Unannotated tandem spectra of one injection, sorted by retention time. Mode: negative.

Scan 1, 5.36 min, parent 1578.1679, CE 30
m/z: 88.273 187.792 233.522 255.233 281.249 288.308 304.245 711.400 744.550
Height: 6 6 6 81 100 7 32 9 77

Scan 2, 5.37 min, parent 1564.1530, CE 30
m/z: 255.233 281.249 284.168 304.249 712.771 744.560 822.979 1090.511
Height: 59 100 7 42 8 71 8 7

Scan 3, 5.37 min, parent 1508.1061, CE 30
m/z: 74.434 100.661 129.632 150.325 154.612 198.599 210.698 303.233 304.229 304.270 462.302 711.373 748.528 822.628
Height: 10 12 12 11 12 10 11 100 31 23 14 15 67 11

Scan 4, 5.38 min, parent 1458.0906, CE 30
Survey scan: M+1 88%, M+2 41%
m/z: 100.943 160.066 188.871 225.053 254.720 259.151 279.232 304.224 304.264 317.717 566.129 698.519
Height: 6 7 6 7 7 6 100 10 19 7 7 51

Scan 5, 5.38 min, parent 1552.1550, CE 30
m/z: 71.131 76.697 156.409 255.233 256.238 281.250 282.254 304.236 719.547
Height: 10 9 10 100 17 39 11 37 13

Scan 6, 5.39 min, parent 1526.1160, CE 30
m/z: 82.122 101.610 104.435 111.993 143.576 154.061 255.233 304.247 331.264 393.600 463.593 766.531 992.375 1484.638
Height: 20 18 21 16 18 18 68 100 98 20 25 90 21 20

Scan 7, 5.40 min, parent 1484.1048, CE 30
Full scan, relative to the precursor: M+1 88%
m/z: 256.815 279.233 304.224 304.264 334.683 346.061 384.809 711.410 724.531 881.773 1303.166 1377.367
Height: 6 100 11 22 7 7 5 7 38 6 6 7

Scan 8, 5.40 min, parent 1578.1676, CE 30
m/z: 78.958 168.043 255.233 281.248 304.235 480.311 744.556
Height: 3 4 50 100 3 2 56

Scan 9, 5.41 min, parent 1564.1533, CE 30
m/z: 82.446 93.849 95.111 255.233 281.249 304.231 323.739 585.568 744.559 782.523 1248.653
Height: 4 5 4 52 100 17 5 4 66 5 5

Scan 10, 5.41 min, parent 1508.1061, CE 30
m/z: 71.319 82.188 89.644 105.691 157.178 184.724 249.122 303.234 304.237 315.493 712.765 712.901 748.527
Height: 17 20 19 19 19 17 21 98 100 22 22 25 46

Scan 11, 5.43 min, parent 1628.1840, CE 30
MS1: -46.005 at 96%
m/z: 74.259 81.931 100.887 134.582 165.880 220.326 255.234 281.248 303.233 304.257 348.647 444.290 478.762 513.621 541.559 711.306 724.555 805.956 817.936
Height: 22 24 25 23 20 23 24 28 30 100 23 26 25 27 25 27 29 24 26

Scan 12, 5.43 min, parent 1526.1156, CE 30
m/z: 74.427 87.568 96.545 148.918 174.946 242.898 255.234 304.263 305.248 331.264 401.001 551.616 562.330 586.133 712.920 766.536
Height: 20 22 21 22 21 25 52 86 23 100 24 24 24 25 24 23

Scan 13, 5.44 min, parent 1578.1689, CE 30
m/z: 255.233 281.222 281.249 281.284 304.233 713.810 744.556
Height: 41 2 100 2 5 2 54

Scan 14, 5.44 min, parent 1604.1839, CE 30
m/z: 82.956 87.834 96.842 99.438 122.050 127.748 146.515 162.535 205.475 232.743 281.250 282.251 300.648 304.226 304.260 554.130 846.027
Height: 12 14 12 13 14 14 12 14 16 13 100 19 15 18 29 14 15

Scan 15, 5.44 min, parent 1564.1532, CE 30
m/z: 216.735 255.233 255.872 272.714 281.248 301.222 304.255 744.557
Height: 6 41 5 6 100 7 29 77

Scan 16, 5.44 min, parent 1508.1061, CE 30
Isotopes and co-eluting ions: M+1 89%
m/z: 81.254 100.121 167.756 184.267 301.216 304.257 369.855 748.528
Height: 25 24 22 23 44 100 26 43

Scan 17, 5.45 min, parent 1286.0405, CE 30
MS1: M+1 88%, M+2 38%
m/z: 226.180 301.217 303.234 304.258 401.312 620.094 690.559 711.401 748.532
Height: 26 29 91 82 31 27 30 44 100

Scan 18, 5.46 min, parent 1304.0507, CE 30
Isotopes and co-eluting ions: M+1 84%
m/z: 94.125 206.813 236.029 281.249 304.236 305.250 340.901 713.514 766.542 918.928
Height: 9 9 10 39 45 100 10 11 58 10

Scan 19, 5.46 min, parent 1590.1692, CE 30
m/z: 94.021 95.267 102.047 102.382 114.647 163.388 170.385 281.249 304.225 304.259 703.004 711.288 770.573 865.903
Height: 15 13 16 17 16 17 15 100 19 46 16 20 25 15

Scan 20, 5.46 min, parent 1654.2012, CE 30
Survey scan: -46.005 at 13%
m/z: 90.785 189.480 192.113 224.902 281.249 304.254 713.267 795.578 977.184
Height: 18 18 20 17 80 100 34 29 20

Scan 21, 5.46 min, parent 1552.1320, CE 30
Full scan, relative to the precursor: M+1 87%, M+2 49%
m/z: 73.387 96.090 135.406 138.387 281.250 304.230 304.267 305.249 331.264 445.124 521.758 766.540 788.819
Height: 10 10 14 13 61 23 22 100 17 13 13 21 12

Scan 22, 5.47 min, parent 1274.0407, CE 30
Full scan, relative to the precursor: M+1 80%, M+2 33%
m/z: 303.233 304.230 501.251 711.509 736.524
Height: 100 21 13 12 24

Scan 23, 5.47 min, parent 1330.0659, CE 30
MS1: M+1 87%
m/z: 112.123 165.929 246.046 304.230 331.265 443.160 711.226 792.560
Height: 25 25 31 100 50 30 32 86

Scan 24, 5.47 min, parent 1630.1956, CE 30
m/z: 77.985 90.553 97.367 120.814 141.819 148.321 196.186 237.561 281.248 304.247 338.138 447.724 516.371 714.082 770.571 1301.135 1378.480
Height: 9 9 9 10 9 10 11 10 100 61 11 11 12 17 22 13 13

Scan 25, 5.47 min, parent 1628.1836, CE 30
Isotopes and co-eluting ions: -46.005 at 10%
m/z: 74.595 76.956 79.276 91.240 155.572 304.227 304.264 744.542 780.790
Height: 43 53 47 50 47 100 99 63 49

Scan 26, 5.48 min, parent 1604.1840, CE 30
m/z: 76.150 87.318 89.601 110.962 147.283 166.976 210.984 213.985 246.613 281.249 304.219 304.254 334.397 361.776 387.568 744.558 770.577 1469.146
Height: 8 9 10 10 10 11 10 10 11 100 12 55 11 10 13 19 11 11

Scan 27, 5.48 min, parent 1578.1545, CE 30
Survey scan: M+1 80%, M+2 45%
m/z: 89.513 96.128 100.013 159.614 191.300 207.481 208.880 281.249 302.387 304.244 331.265 370.653 456.647 473.673 711.316 792.556
Height: 16 19 15 17 16 16 18 80 20 100 68 18 20 15 23 21

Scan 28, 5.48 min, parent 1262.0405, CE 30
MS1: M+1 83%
m/z: 71.977 212.849 279.232 304.256 305.248 652.891 713.875 724.530
Height: 8 6 13 37 100 7 14 64

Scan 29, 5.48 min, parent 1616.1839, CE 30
m/z: 96.211 141.946 196.319 281.250 288.446 304.228 304.266 770.574 1161.128 1225.228 1608.762
Height: 24 22 19 100 23 46 40 36 25 26 26

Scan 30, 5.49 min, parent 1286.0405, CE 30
m/z: 93.048 118.019 304.233 450.166 741.549 748.534
Height: 18 18 48 20 20 100

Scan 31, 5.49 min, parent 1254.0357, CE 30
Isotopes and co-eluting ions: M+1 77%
m/z: 209.879 229.800 255.232 281.249 304.265 355.004 457.063 711.247 716.526 1086.112 1149.601
Height: 7 6 74 100 19 7 6 7 69 7 7

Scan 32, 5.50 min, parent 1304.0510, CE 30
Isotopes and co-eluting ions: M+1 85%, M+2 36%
m/z: 241.887 279.824 281.249 304.258 305.249 518.799 712.653 766.536 790.651 852.040 1117.655
Height: 10 11 43 43 100 12 16 52 11 12 11

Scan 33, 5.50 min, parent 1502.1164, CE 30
m/z: 71.707 87.059 120.898 129.663 130.156 158.334 181.539 255.233 281.248 304.258 543.433 711.242 716.520 754.200 952.819 974.650
Height: 6 6 6 7 5 6 6 77 100 25 6 9 47 6 6 7

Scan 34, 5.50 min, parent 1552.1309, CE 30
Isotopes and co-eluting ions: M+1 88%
m/z: 154.147 212.178 212.204 240.542 248.094 281.248 304.229 304.271 305.250 419.215 431.692 714.302 766.537 841.479
Height: 10 10 11 9 12 63 55 27 100 12 13 14 48 11

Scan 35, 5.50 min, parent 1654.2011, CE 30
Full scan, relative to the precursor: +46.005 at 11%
m/z: 102.888 118.362 281.251 304.239 1648.481
Height: 16 17 23 100 21

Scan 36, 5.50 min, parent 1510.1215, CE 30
m/z: 75.020 80.611 92.456 107.372 107.461 304.253 305.250 332.027 350.094 711.327 724.532 1113.336
Height: 10 8 10 8 8 44 100 10 10 13 36 10

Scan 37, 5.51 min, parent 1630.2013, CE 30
m/z: 75.738 100.415 128.260 183.418 259.793 281.249 282.250 304.239 455.703 771.564 827.812
Height: 15 14 17 15 15 100 17 82 20 20 17

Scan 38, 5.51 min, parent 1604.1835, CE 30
m/z: 71.024 85.347 130.174 144.381 281.247 304.226 304.267 368.641 550.993 713.728 721.722 770.563 1539.009
Height: 18 18 18 19 100 38 72 18 21 28 19 21 28

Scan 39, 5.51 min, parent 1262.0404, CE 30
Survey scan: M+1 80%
m/z: 304.244 305.249 311.236 404.201 447.498 724.534 794.535
Height: 56 100 11 12 12 46 15

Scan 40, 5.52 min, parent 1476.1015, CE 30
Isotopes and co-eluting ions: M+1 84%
m/z: 255.233 281.249 304.259 468.740 712.259 716.516 1433.832
Height: 78 100 29 9 13 56 10

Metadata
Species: Homo sapiens
Instrument: Thermo Q Exactive HF hybrid Orbitrap
Material: iPSC-derived cardiomyocytes
Method: reversed phase C18, negative mode
Mass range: highmz
Genotype: HADHA knockout
Time: 6 days
Treatment: fatty acid supplementation
Dataset: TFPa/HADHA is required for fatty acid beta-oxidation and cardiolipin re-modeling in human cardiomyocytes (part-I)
